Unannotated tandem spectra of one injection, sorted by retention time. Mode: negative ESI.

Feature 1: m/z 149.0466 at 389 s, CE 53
m_z <- c(59.0137, 60.0169, 72.9421, 79.0810, 91.9727, 106.0065)
height <- c(999, 559, 405, 393, 433, 408)

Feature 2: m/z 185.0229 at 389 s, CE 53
m_z <- c(61.1857, 67.6793, 77.4669, 89.3105, 89.9867, 91.9749, 138.7789)
height <- c(319, 363, 340, 325, 321, 999, 439)

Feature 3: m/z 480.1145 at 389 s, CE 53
m_z <- c(61.9882, 129.8802, 199.0157, 365.9773, 417.1186)
height <- c(999, 135, 158, 177, 259)

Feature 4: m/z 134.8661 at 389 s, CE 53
m_z <- c(84.1065, 91.9729, 105.0798, 134.8668)
height <- c(88, 132, 75, 999)

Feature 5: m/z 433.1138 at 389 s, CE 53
m_z <- c(59.0137, 85.0301, 91.0196, 91.9773, 98.8865, 109.0301, 139.9545, 257.0814, 384.0966, 433.1144)
height <- c(312, 306, 388, 606, 305, 476, 351, 599, 431, 999)

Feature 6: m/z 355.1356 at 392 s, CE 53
m_z <- c(61.9882, 91.9722, 91.9771, 242.8624)
height <- c(999, 596, 501, 402)

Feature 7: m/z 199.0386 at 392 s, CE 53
m_z <- c(50.1845, 54.0808, 62.4530, 77.9470, 83.8426, 106.6211, 120.4234, 133.7142, 149.1137)
height <- c(787, 799, 766, 824, 810, 999, 934, 933, 860)

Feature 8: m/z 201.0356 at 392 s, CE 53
m_z <- c(54.7045, 61.0341, 63.3571, 91.9743)
height <- c(859, 874, 777, 999)

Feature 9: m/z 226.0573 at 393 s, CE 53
m_z <- c(60.0440, 79.8981, 91.9735, 99.0326)
height <- c(341, 439, 999, 472)

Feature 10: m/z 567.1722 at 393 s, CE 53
m_z <- c(50.0516, 76.0205, 91.9739, 112.9565, 165.9799, 249.0041)
height <- c(311, 357, 999, 405, 364, 374)

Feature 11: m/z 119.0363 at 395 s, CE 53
m_z <- c(72.9807, 72.9933, 75.0092, 76.0603, 97.9291, 119.0365)
height <- c(120, 296, 173, 148, 131, 999)

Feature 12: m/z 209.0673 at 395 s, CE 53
m_z <- c(74.4136, 81.2377, 119.9263, 175.5140)
height <- c(940, 952, 870, 999)

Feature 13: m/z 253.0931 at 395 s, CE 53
m_z <- c(80.9866, 91.9723, 91.9774, 100.0379, 245.7747)
height <- c(459, 999, 617, 398, 463)

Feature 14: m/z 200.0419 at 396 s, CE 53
m_z <- c(68.2049, 77.8564, 83.3408, 97.9270, 107.3789, 134.6167, 142.7213, 153.9149)
height <- c(681, 731, 658, 769, 723, 749, 999, 869)

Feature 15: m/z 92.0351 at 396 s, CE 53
m_z <- c(50.9505, 65.5793, 92.0352)
height <- c(165, 147, 999)

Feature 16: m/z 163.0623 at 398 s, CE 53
m_z <- c(66.0097, 79.9577, 80.9656, 106.0299)
height <- c(293, 999, 294, 532)

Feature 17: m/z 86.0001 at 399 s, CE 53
m_z <- c(56.5146, 62.9688, 77.6408, 86.0001)
height <- c(178, 236, 183, 999)

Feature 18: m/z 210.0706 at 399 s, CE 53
m_z <- c(50.1950, 55.5217, 64.3840, 66.8573, 67.3211, 79.0353, 86.8098, 91.9729, 153.7872)
height <- c(812, 905, 873, 926, 960, 818, 907, 999, 961)

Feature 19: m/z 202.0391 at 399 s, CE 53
m_z <- c(51.1445, 52.9850, 58.3076, 65.5578, 66.6314, 70.2667, 112.5505, 150.2635)
height <- c(896, 791, 863, 970, 870, 938, 983, 999)

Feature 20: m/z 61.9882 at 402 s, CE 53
m_z <- c(61.9883)
height <- c(999)

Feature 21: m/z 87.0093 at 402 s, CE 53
m_z <- c(51.9945, 66.6099, 66.6718, 81.8228, 87.0093)
height <- c(140, 180, 177, 189, 999)

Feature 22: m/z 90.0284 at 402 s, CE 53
m_z <- c(51.6844, 51.8629, 87.2356, 90.0285)
height <- c(41, 36, 38, 999)

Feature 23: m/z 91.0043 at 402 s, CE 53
m_z <- c(54.3852, 56.4581)
height <- c(889, 999)

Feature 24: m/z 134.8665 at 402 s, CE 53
m_z <- c(51.1242, 74.9541, 75.0705, 91.3088, 101.6821, 134.8668)
height <- c(33, 36, 41, 51, 46, 999)

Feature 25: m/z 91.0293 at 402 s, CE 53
m_z <- c(61.2417, 76.7052, 91.0295)
height <- c(276, 276, 999)

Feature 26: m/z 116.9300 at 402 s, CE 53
m_z <- c(52.1868, 71.0504, 99.9268, 116.9301)
height <- c(106, 140, 999, 901)

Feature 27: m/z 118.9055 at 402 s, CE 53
m_z <- c(57.9002, 60.0785, 72.9932, 73.0295, 75.0091, 76.8766, 88.9561, 104.1019)
height <- c(361, 333, 999, 409, 558, 429, 390, 329)

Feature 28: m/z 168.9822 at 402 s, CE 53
m_z <- c(89.0250, 96.9610, 104.9483, 157.0900, 168.9821)
height <- c(135, 999, 49, 60, 85)

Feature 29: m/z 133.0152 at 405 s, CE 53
m_z <- c(58.9587, 71.0139, 72.9933, 115.0050, 133.0156)
height <- c(63, 777, 165, 999, 312)

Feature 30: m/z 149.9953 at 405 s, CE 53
m_z <- c(67.9492, 106.0062, 146.1131, 149.9961)
height <- c(440, 645, 479, 999)

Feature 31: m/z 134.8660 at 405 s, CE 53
m_z <- c(56.6070, 59.9998, 70.4493, 77.1195, 85.5877, 93.5869, 94.4010, 114.1478, 134.8667)
height <- c(41, 44, 51, 46, 39, 51, 56, 46, 999)

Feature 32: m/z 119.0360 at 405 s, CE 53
m_z <- c(55.0186, 72.9933, 75.0090, 119.0365)
height <- c(188, 405, 449, 999)

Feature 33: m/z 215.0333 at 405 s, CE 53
m_z <- c(60.4828, 64.8267, 68.7578, 78.2051, 122.8960, 124.1402)
height <- c(407, 378, 409, 415, 999, 466)

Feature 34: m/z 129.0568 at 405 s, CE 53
m_z <- c(51.5860, 55.8892, 64.1782, 64.5369, 107.7453, 112.6102, 121.3966, 122.2609)
height <- c(647, 691, 857, 764, 898, 804, 999, 855)

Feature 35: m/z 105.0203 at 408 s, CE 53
m_z <- c(59.0136, 72.9932, 75.0089, 80.8989, 105.0205)
height <- c(152, 420, 323, 34, 999)

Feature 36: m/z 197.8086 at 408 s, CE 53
m_z <- c(60.9241, 77.9577, 91.9757, 160.8435, 162.8399, 169.0765, 197.8089)
height <- c(144, 150, 268, 323, 999, 162, 574)

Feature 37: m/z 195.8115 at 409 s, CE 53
m_z <- c(50.3525, 66.7819, 74.8052, 91.9757, 97.5031, 107.7768, 160.8429, 195.8123)
height <- c(107, 118, 114, 142, 115, 105, 999, 312)

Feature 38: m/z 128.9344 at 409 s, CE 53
m_z <- c(56.6950, 66.5318, 84.9442, 110.8394)
height <- c(565, 741, 781, 999)

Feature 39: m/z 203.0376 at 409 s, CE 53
m_z <- c(62.8900, 70.9985, 77.0903, 86.9321, 115.0219, 203.0383)
height <- c(144, 144, 156, 161, 999, 636)

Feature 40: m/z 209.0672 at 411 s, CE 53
m_z <- c(72.8956, 97.9207, 98.9685, 140.1149, 181.9991)
height <- c(977, 937, 999, 986, 986)

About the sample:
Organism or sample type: Rattus norvegicus
Acquired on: Thermo Q Exactive Orbitrap
Material: serum
Time: 3 weeks treatment
Health: control (group housed)
Treatment: vehicle (saline)
Sample: group: Control; chromatography: HILIC; SeQuant ZIC-HILIC (150 x 2.1mm,5um)
Title: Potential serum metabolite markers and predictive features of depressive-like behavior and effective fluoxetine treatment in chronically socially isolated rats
